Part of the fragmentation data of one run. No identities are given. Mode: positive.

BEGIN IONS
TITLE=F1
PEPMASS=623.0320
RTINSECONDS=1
269.9230 5
289.9313 5
331.9441 10
351.9513 7
353.9473 5
393.9637 22
395.9570 4
413.9713 11
415.9669 14
455.9821 16
457.9803 5
475.9900 19
477.9843 37
540.0045 88
541.0087 8
558.0153 32
623.0319 100
END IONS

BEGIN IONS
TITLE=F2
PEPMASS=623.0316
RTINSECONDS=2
289.9318 9
290.9156 4
291.9268 4
331.9438 12
351.9499 9
393.9624 21
413.9701 14
415.9679 12
455.9823 18
457.9776 7
475.9901 19
477.9860 36
540.0041 95
541.0087 9
558.0145 29
623.0312 100
END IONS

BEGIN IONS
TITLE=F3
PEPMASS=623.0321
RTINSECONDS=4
269.9248 5
289.9323 5
290.9154 4
331.9441 11
351.9511 6
393.9624 20
395.9596 4
413.9700 13
415.9659 13
455.9840 18
457.9774 6
475.9911 20
477.9854 39
478.9859 4
540.0036 94
541.0048 9
558.0142 29
559.0183 4
623.0316 100
END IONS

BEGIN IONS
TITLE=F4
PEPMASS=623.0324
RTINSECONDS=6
269.9241 5
289.9303 5
291.9272 4
331.9424 10
351.9505 6
393.9628 18
413.9704 13
415.9660 12
455.9820 15
457.9757 4
475.9894 17
477.9857 35
540.0031 86
541.0059 10
558.0136 29
623.0316 100
END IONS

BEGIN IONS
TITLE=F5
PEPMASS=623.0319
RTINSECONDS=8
331.9436 9
351.9516 6
393.9646 18
395.9597 4
413.9705 15
415.9656 11
455.9830 15
457.9781 6
475.9900 20
477.9839 30
540.0042 80
541.0058 8
558.0148 28
623.0316 100
END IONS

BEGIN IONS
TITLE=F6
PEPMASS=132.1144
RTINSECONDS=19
58.0318 3
59.0402 4
60.0489 9
72.0508 5
73.0334 11
84.0153 45
84.9990 7
85.0227 3
132.1140 100
END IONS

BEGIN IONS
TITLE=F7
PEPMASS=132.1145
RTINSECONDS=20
58.0344 7
60.0497 13
73.0347 11
84.0152 100
130.0266 5
132.1144 61
END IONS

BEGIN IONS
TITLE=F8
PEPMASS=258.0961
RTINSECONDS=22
84.0154 16
86.0676 26
98.9570 14
104.0803 69
124.0145 34
124.9753 100
130.0260 21
166.0417 15
184.0540 54
END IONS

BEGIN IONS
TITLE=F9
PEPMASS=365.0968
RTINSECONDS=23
81.0031 2
84.0162 6
85.0000 4
95.0217 3
119.0248 6
123.0196 10
127.0121 3
129.0308 3
130.0253 11
136.0518 30
137.0543 3
147.0223 8
147.0531 4
165.0346 24
166.0372 4
174.0214 2
175.0393 3
182.0622 20
183.0634 3
185.0222 2
189.0186 3
191.0056 3
203.0354 26
204.0402 3
205.0509 4
209.0153 3
267.0240 3
365.0970 100
END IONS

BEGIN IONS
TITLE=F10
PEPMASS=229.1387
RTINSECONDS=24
70.0339 14
84.0517 6
96.0527 4
114.0292 9
124.0510 5
142.0633 88
143.0671 5
229.1386 100
END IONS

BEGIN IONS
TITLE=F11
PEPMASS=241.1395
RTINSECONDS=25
70.0340 1
84.0515 5
98.0690 1
100.0842 1
114.0288 1
116.0462 1
126.0299 1
126.0679 1
128.0825 4
144.0795 2
168.0810 2
196.0784 12
197.0812 1
198.0938 1
213.1413 1
241.1392 100
END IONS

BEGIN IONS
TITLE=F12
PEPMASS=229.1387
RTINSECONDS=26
70.0340 16
96.0532 5
114.0290 10
124.0510 5
142.0634 100
143.0668 5
229.1387 95
END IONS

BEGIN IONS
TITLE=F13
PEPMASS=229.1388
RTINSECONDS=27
70.0344 15
84.0153 6
84.9994 6
114.0288 11
114.0658 5
116.0450 6
124.0506 6
142.0630 100
143.0652 5
229.1382 88
END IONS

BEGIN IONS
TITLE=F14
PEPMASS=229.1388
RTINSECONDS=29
70.0345 23
84.0156 24
84.9987 41
96.0520 6
98.9469 4
114.0288 9
116.0448 27
124.0515 6
126.0668 5
129.0535 4
142.0627 100
143.0688 5
160.9925 4
169.0295 5
169.1122 15
171.0475 4
229.1392 98
END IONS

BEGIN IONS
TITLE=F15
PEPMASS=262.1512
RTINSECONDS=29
84.0154 11
84.9994 100
86.0031 5
97.9862 5
99.0189 4
103.0111 11
105.0433 6
110.9505 4
116.0461 11
124.9733 6
130.9759 6
144.0807 18
145.0279 17
167.9792 6
178.0234 5
203.0078 5
204.1064 4
219.0003 4
262.1526 21
END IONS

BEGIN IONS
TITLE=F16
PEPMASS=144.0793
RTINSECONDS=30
79.0242 35
80.0283 6
81.0403 100
82.0414 16
83.0420 7
98.0695 19
113.0022 6
144.0806 7
END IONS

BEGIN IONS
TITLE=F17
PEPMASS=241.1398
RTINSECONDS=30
84.0508 4
84.9300 6
98.0683 4
98.9474 2
112.0270 2
123.0173 1
124.0137 2
128.0484 2
128.0826 6
139.9801 1
144.0787 5
163.0213 1
167.9756 2
168.0815 2
190.0267 1
196.0786 12
197.0800 1
213.1391 1
218.9997 1
241.1397 100
END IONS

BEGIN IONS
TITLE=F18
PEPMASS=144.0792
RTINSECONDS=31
79.0246 45
80.0275 4
81.0406 100
82.0378 9
98.0686 22
105.0177 5
144.0787 5
END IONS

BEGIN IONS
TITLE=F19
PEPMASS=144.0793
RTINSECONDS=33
77.0088 5
79.0242 43
80.0284 4
81.0404 100
82.0383 10
83.0425 5
84.0159 6
98.0689 21
END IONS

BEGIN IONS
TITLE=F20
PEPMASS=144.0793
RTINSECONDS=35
79.0247 53
81.0401 100
82.0381 15
83.0446 7
84.0153 12
95.0202 5
98.0696 25
113.0044 5
128.0255 12
END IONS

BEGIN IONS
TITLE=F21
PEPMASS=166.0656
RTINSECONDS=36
77.0086 6
79.0256 4
84.9299 4
91.0264 13
93.0421 6
95.0200 5
103.0274 81
104.0299 4
105.0181 5
107.0220 4
118.0408 4
120.0557 100
121.0597 10
END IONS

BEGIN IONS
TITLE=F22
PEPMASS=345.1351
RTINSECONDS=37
91.0260 19
103.0259 12
118.0404 100
119.0242 11
120.0565 27
121.0375 4
123.0192 24
127.9781 5
132.0811 4
136.0517 64
137.0572 5
145.9915 4
147.0215 10
164.0479 17
165.0325 59
166.0394 9
182.0621 23
258.0504 12
276.0657 9
END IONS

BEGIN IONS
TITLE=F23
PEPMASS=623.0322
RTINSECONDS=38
291.9272 4
331.9435 8
351.9506 6
353.9486 4
393.9643 17
413.9711 11
415.9672 12
455.9831 16
457.9766 6
475.9885 18
477.9849 34
540.0035 83
541.0037 8
558.0146 28
623.0323 100
END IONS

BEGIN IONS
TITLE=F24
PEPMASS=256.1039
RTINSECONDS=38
84.9997 100
86.0683 5
94.9840 18
98.9540 7
104.0799 8
124.9721 4
127.9772 10
144.0787 9
145.9899 5
164.0046 5
184.0525 5
197.0285 13
256.1032 5
END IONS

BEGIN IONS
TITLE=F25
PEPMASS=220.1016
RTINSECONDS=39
69.9978 25
72.0134 9
85.0352 13
90.0266 35
91.0278 4
95.0213 28
96.0533 17
97.9963 56
103.0490 5
113.0343 10
116.0090 7
124.0512 100
142.0639 35
160.0759 6
184.0784 17
202.0892 31
220.1009 5
END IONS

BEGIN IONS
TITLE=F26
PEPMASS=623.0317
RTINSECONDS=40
289.9303 6
329.9498 4
331.9446 10
351.9525 7
393.9635 20
413.9703 12
415.9661 12
455.9819 17
457.9762 6
475.9900 18
477.9857 32
540.0045 90
541.0069 9
558.0146 31
623.0311 100
END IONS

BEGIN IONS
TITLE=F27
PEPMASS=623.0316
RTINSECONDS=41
289.9300 4
290.9149 4
331.9427 8
351.9503 7
393.9634 16
413.9690 9
415.9667 12
455.9799 15
457.9784 5
475.9893 17
477.9841 32
540.0041 84
541.0073 8
558.0151 28
623.0311 100
END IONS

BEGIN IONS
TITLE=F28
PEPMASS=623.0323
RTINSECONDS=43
289.9312 7
331.9441 7
351.9525 7
353.9446 4
393.9626 17
413.9704 11
415.9678 11
455.9827 16
457.9766 4
475.9888 13
477.9844 30
540.0035 82
541.0056 7
558.0161 25
623.0311 100
END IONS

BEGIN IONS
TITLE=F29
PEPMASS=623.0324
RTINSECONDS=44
125.9674 4
289.9329 7
331.9451 11
333.9390 5
351.9523 9
353.9484 7
393.9624 20
413.9694 13
415.9656 13
455.9815 22
457.9776 6
475.9911 21
477.9864 33
478.9891 4
540.0045 100
541.0067 10
558.0165 32
623.0330 95
END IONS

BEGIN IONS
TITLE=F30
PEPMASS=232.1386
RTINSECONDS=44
84.9992 100
86.0019 4
86.0685 9
98.9478 5
110.9498 5
144.0789 12
173.0617 11
232.1407 7
END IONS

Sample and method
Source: Heterobasidion occidentale
Mass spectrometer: impact HD
Material: mushroom fruiting body tissue
Setting: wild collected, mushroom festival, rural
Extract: methanol
Data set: Mount Pisgah Mushrooms 2019 Samples
Accession: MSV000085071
